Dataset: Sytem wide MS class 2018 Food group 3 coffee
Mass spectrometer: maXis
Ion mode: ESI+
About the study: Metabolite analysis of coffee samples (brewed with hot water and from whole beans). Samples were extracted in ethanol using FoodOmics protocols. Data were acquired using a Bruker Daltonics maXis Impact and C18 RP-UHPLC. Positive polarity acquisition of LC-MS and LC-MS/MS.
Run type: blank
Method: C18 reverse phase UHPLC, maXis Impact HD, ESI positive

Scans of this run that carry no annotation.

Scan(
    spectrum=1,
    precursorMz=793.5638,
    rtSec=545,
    mz_array=[793.455,793.564],
    intensity_array=[3,100]
)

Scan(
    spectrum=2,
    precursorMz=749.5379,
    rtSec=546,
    mz_array=[216.922,749.542],
    intensity_array=[3,100]
)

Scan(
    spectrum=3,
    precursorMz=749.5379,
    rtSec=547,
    mz_array=[749.538],
    intensity_array=[100]
)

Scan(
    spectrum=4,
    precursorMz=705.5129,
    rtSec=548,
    mz_array=[705.513],
    intensity_array=[100]
)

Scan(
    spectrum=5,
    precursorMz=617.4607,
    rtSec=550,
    mz_array=[245.933,269.933,274.934,287.948,289.940,329.960,331.956,332.945,333.950,349.964,351.957,352.949,353.953,373.968,393.970,413.972,415.973,455.989,475.991,477.987,540.004,558.015,615.403,617.460],
    intensity_array=[2,2,2,2,3,3,4,2,2,2,3,1,3,2,4,5,5,6,9,10,42,11,2,100]
)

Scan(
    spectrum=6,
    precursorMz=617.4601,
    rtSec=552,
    mz_array=[289.946,331.957,351.961,391.979,393.974,413.975,415.971,455.988,457.990,475.994,477.998,540.004,541.008,558.015,617.459],
    intensity_array=[5,7,7,4,13,8,15,10,4,14,15,59,3,18,100]
)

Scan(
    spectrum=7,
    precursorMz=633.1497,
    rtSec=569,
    mz_array=[287.009,357.065,633.150],
    intensity_array=[1,1,100]
)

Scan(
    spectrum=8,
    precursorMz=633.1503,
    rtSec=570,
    mz_array=[223.066,285.011,287.005,301.060,355.068,356.076,357.068,361.027,633.150],
    intensity_array=[1,1,1,1,1,1,2,1,100]
)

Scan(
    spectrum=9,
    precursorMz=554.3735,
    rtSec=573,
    mz_array=[551.356,551.632,554.372],
    intensity_array=[3,11,100]
)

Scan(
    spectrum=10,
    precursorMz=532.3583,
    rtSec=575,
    mz_array=[532.359],
    intensity_array=[100]
)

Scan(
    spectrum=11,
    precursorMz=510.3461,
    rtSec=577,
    mz_array=[509.260,510.346],
    intensity_array=[5,100]
)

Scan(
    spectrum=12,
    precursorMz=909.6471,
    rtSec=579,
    mz_array=[909.648],
    intensity_array=[100]
)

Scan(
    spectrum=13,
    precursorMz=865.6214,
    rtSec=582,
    mz_array=[865.624],
    intensity_array=[100]
)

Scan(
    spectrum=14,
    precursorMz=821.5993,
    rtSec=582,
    mz_array=[821.595],
    intensity_array=[100]
)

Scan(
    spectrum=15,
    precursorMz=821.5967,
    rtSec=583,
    mz_array=[821.598],
    intensity_array=[100]
)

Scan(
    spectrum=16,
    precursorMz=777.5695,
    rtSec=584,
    mz_array=[777.570],
    intensity_array=[100]
)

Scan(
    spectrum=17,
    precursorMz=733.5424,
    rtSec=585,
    mz_array=[733.435,733.544],
    intensity_array=[2,100]
)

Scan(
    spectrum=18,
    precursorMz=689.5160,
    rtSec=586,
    mz_array=[686.464,689.516],
    intensity_array=[2,100]
)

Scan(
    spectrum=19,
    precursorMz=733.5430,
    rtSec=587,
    mz_array=[730.475,730.989,733.543],
    intensity_array=[3,3,100]
)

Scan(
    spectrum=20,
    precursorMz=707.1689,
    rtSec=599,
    mz_array=[357.072,707.168],
    intensity_array=[1,100]
)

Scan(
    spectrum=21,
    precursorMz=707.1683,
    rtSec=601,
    mz_array=[200.951,225.044,295.895,317.879,707.168],
    intensity_array=[1,1,1,1,100]
)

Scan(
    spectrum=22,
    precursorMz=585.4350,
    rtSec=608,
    mz_array=[184.891,585.432],
    intensity_array=[4,100]
)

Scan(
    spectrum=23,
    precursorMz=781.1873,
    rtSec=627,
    mz_array=[184.067,779.494,779.558,781.187],
    intensity_array=[1,2,2,100]
)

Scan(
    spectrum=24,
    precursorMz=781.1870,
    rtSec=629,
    mz_array=[781.187],
    intensity_array=[100]
)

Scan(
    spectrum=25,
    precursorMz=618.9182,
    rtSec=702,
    mz_array=[195.969,237.978,295.896,331.947,456.994,475.991,477.982,540.006,541.010,558.009,615.582,616.602],
    intensity_array=[17,25,18,18,17,16,19,100,15,32,22,20]
)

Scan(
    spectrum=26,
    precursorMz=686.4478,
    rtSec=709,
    mz_array=[216.920,263.958,295.899,317.875,368.950,408.949,476.933,508.868,548.817,670.786,671.107,683.952,686.447],
    intensity_array=[6,8,13,7,8,8,11,5,5,7,10,5,100]
)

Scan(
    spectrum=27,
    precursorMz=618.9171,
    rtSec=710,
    mz_array=[152.964,216.923,353.953,393.972,413.975,455.986,477.992,540.002,558.016,615.567,616.583,617.391],
    intensity_array=[15,16,15,15,14,14,30,100,23,14,23,21]
)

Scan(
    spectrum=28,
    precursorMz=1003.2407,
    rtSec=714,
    mz_array=[226.956,355.064,1003.242],
    intensity_array=[5,4,100]
)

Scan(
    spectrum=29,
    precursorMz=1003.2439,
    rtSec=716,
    mz_array=[226.950,559.506,714.907,1003.239],
    intensity_array=[4,4,4,100]
)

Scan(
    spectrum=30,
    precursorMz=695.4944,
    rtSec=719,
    mz_array=[226.949,263.958,295.896,317.878,318.881,368.961,386.968,450.860,508.860,559.517,560.519,561.524],
    intensity_array=[4,3,7,13,4,5,3,3,5,100,44,7]
)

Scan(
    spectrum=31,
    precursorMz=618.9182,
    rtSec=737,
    mz_array=[237.983,295.893,368.958,393.991,455.987,475.990,477.984,540.005,557.975,558.028,615.578,616.583],
    intensity_array=[9,8,10,8,11,17,14,54,9,13,100,52]
)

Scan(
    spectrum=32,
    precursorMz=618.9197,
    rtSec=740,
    mz_array=[134.999,226.951,386.956,393.968,455.981,475.994,477.990,540.007,558.012,615.581,616.582],
    intensity_array=[5,6,5,7,5,8,11,28,12,100,74]
)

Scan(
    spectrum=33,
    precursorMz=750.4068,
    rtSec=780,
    mz_array=[213.983,263.957,368.949,504.925,709.379,710.384,711.379,712.380],
    intensity_array=[4,4,4,5,100,45,60,14]
)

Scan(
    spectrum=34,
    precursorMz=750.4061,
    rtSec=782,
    mz_array=[295.896,317.877,693.358,709.379,710.382,711.383,712.381,713.381],
    intensity_array=[8,7,5,100,50,61,17,4]
)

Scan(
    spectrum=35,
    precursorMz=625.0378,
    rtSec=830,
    mz_array=[393.971,475.992,477.988,540.006,558.017,622.029,623.032],
    intensity_array=[3,3,5,12,4,100,19]
)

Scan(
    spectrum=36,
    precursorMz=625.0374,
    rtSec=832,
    mz_array=[393.971,455.987,475.992,477.989,540.006,558.016,622.029,623.032],
    intensity_array=[2,2,3,5,12,4,100,18]
)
